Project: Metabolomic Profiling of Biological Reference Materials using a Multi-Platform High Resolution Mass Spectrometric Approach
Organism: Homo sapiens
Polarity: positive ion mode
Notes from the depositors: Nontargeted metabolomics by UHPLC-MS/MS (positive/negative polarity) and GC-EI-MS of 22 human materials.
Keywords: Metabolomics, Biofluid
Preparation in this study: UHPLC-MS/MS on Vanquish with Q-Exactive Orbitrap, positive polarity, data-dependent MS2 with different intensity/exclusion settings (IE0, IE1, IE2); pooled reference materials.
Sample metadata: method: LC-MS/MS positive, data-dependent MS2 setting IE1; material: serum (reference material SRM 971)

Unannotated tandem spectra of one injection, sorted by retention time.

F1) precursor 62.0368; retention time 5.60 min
large: 62.043, 62.037, 62.032

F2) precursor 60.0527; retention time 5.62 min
large: 60.053
small: 54.006

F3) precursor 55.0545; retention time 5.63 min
large: 55.055, 53.039
small: 53.003, 51.023

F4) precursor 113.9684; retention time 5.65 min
large: 72.937, 90.948
small: 91.057, 108.958, 113.969, 77.992, 75.995, 73.047, 72.081, 77.003, 79.000, 86.071, 68.050, 55.935

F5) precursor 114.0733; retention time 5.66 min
large: 72.937, 90.948
small: 91.057, 108.958, 75.995, 77.992, 73.047, 72.081, 79.000, 77.003, 86.071, 55.935, 68.050, 86.060

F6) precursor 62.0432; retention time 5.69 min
large: 62.043
small: 59.521, 58.739, 56.687

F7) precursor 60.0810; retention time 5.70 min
large: 60.081
small: 53.068

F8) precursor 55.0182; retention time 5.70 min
large: 53.039, 53.003
small: 55.018, 53.014, 51.023

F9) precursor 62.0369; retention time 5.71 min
large: 62.037
small: 53.394

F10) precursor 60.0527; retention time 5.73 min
large: 60.053
small: 54.006

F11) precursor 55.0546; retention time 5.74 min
large: 55.055, 53.039
small: 53.003, 51.023, 50.954

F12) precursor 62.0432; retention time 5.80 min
large: 62.043
small: 55.505, 60.175

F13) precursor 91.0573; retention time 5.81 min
large: 91.058, 72.937, 73.047
small: 79.021, 81.000, 62.990, 65.039, 61.011, 75.026, 55.935, 73.084, 55.055

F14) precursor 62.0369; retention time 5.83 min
large: 62.037
small: 59.521

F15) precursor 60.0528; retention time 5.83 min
large: 60.053
small: 54.006

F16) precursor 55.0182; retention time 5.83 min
large: 53.039, 53.003
small: 55.018, 51.023

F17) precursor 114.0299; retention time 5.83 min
large: 72.937, 90.948, 91.057
small: 108.958, 114.030, 73.047, 72.081, 86.071, 86.060, 55.935, 68.050, 77.992

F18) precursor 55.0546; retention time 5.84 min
large: 55.055, 53.039
small: 53.003, 51.023, 51.920

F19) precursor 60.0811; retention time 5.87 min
large: 60.081
small: 54.006, 52.959

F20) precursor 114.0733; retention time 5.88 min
large: 72.937, 90.948
small: 91.057, 108.958, 73.047, 72.081, 86.071, 55.935, 86.060, 68.050

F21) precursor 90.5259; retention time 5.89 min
large: 72.937
small: 73.047, 72.081, 79.021, 71.929, 81.000, 65.039, 62.990, 61.011, 55.935, 71.933, 60.970

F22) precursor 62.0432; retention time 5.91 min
large: 62.043
small: 59.877, 59.783, 50.457

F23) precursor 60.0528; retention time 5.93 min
large: 60.053
small: 54.006

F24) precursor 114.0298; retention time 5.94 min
large: 72.937, 90.948
small: 108.958, 91.057, 114.030, 73.047, 72.081, 55.935, 86.071, 68.050

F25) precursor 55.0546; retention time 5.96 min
large: 55.055, 53.039
small: 53.003, 51.023

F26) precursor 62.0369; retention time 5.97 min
large: 62.037
small: 56.808

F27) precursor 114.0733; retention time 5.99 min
large: 72.937, 90.948
small: 108.958, 91.057, 73.047, 72.081, 55.935, 86.071, 68.050

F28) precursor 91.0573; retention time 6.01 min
large: 72.937, 91.058
small: 73.047, 79.021, 65.039, 81.000, 62.990, 61.011, 55.935, 55.055, 75.026

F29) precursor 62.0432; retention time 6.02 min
large: 62.043
small: 53.253, 58.784

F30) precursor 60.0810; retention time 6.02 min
large: 60.053, 60.045, 60.081
small: 59.930, 59.961

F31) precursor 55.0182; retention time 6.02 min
large: 53.039, 53.003
small: 55.018, 51.023

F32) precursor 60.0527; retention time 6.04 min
large: 60.053
small: 54.037, 53.084

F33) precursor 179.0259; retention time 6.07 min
large: 132.969, 179.025, 161.060, 150.980, 136.953, 59.050, 105.070, 161.095, 133.065, 74.097, 76.089

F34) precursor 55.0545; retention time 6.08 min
large: 55.055, 53.039
small: 53.003, 53.014, 51.023

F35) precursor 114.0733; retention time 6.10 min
large: 72.937, 90.948
small: 91.057, 108.958, 73.047, 72.081, 55.935, 86.071, 68.050

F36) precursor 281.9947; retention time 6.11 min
large: 201.992, 165.992, 182.951, 181.943, 220.002, 146.974, 178.956, 164.940, 195.959
small: 216.008, 189.992, 164.985, 172.990, 163.932

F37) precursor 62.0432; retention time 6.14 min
large: 62.043, 62.037
small: 62.032

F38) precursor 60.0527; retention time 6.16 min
large: 60.053
small: 57.033

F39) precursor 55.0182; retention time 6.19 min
large: 53.039, 53.003
small: 55.018, 51.023, 55.021

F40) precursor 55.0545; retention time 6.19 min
large: 55.055, 53.039
small: 53.003, 51.023

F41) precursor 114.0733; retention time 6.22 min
large: 72.937, 90.948
small: 91.057, 108.958, 73.047, 72.081, 86.071, 55.935, 86.060, 68.050

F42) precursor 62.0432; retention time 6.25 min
large: 62.043
small: 53.005, 56.233, 53.247, 51.275

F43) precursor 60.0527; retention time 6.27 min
large: 60.053
small: 54.006

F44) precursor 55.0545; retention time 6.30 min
large: 55.055, 53.039
small: 53.003, 51.023

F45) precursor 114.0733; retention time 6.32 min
large: 72.937, 90.948
small: 91.057, 108.958, 73.047, 72.081, 86.071, 55.935, 68.050

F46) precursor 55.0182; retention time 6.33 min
large: 53.039, 53.003
small: 55.018, 51.023

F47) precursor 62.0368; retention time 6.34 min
large: 62.043, 62.037, 62.032

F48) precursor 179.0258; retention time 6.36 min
large: 179.026, 132.970, 133.065, 105.070, 161.096, 116.974, 150.981, 90.948, 66.915, 51.071

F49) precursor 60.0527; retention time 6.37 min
large: 60.053
small: 54.006

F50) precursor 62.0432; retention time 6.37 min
large: 62.043, 62.037, 62.032

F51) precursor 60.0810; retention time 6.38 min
large: 60.081
small: 54.006

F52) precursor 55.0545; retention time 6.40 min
large: 55.055, 53.039
small: 53.003, 51.023

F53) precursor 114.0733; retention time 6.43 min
large: 72.937, 90.948, 91.057
small: 108.958, 73.047, 72.081, 86.071, 68.049, 86.060, 55.935, 93.036

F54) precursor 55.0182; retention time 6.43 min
large: 53.039, 53.003
small: 55.018, 51.023

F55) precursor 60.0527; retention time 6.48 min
large: 60.053
small: 54.006

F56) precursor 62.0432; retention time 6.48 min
large: 62.043
small: 60.164, 52.375

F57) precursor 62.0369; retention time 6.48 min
large: 62.037
small: 60.032

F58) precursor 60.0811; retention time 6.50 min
large: 60.081
small: 54.006

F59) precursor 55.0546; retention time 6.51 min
large: 55.055, 53.039
small: 53.003, 51.023, 50.999

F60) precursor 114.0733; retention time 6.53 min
large: 72.937, 90.948
small: 91.057, 108.958, 73.047, 72.081, 86.071, 55.935, 86.060, 68.050

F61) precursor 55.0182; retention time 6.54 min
large: 53.039, 53.003
small: 55.018, 51.023

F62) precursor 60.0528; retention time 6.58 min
large: 60.053
small: 54.006

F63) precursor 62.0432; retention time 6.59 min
large: 62.043, 62.037
small: 62.032

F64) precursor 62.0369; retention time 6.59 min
large: 62.037
small: 60.068, 57.795

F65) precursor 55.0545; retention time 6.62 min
large: 55.055, 53.039
small: 53.003, 51.023

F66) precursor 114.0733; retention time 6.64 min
large: 72.937, 90.948
small: 91.057, 108.958, 73.047, 72.081, 86.071, 55.935, 68.050

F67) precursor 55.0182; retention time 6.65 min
large: 53.039, 53.003
small: 55.018, 51.023

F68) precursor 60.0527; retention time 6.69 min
large: 60.053
small: 54.006

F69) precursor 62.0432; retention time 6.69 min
large: 62.043, 62.037, 62.032

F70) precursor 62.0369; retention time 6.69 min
large: 62.037
small: 51.712

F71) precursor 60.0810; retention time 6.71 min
large: 60.081
small: 54.006

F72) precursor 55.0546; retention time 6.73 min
large: 55.055, 53.039
small: 53.003, 51.023, 51.963

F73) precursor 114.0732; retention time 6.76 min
large: 72.937, 90.948, 91.057
small: 108.958, 73.047, 72.081, 86.071, 68.050, 55.935, 86.060

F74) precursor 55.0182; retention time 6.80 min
large: 53.039, 53.003
small: 55.018, 51.023

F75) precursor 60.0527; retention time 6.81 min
large: 60.053, 60.045, 60.081
small: 59.931

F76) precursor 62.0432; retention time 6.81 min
large: 62.043, 62.037, 62.032

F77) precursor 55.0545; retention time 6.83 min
large: 55.055, 53.039
small: 53.003, 51.023

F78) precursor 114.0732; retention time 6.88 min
large: 72.937, 90.948, 91.057
small: 108.958, 73.047, 72.081, 86.071, 68.049, 86.060, 55.935

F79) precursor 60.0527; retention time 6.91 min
large: 60.053
small: 54.006

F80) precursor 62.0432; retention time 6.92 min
large: 62.043, 62.037, 62.032

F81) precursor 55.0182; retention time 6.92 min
large: 53.039, 53.003
small: 55.018, 51.023

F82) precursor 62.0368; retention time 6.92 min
large: 62.037
small: 59.487, 59.620

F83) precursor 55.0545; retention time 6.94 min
large: 55.055, 53.039
small: 53.003, 51.023

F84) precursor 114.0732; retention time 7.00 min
large: 72.937, 90.948
small: 91.057, 108.958, 73.047, 72.081, 55.935, 86.071, 68.050

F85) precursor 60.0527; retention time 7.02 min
large: 60.053
small: 54.006

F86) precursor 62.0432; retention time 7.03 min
large: 62.043
small: 51.886, 55.587

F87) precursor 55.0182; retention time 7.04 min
large: 53.039, 53.003
small: 55.018, 51.023, 50.016

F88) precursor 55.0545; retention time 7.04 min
large: 55.055, 53.039
small: 53.003, 51.023, 50.024

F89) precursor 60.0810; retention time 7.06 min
large: 60.081
small: 54.006

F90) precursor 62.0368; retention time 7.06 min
large: 62.043, 62.037, 62.032

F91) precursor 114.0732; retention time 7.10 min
large: 72.937, 90.948
small: 91.057, 108.958, 73.047, 72.081, 55.935, 86.071, 68.050
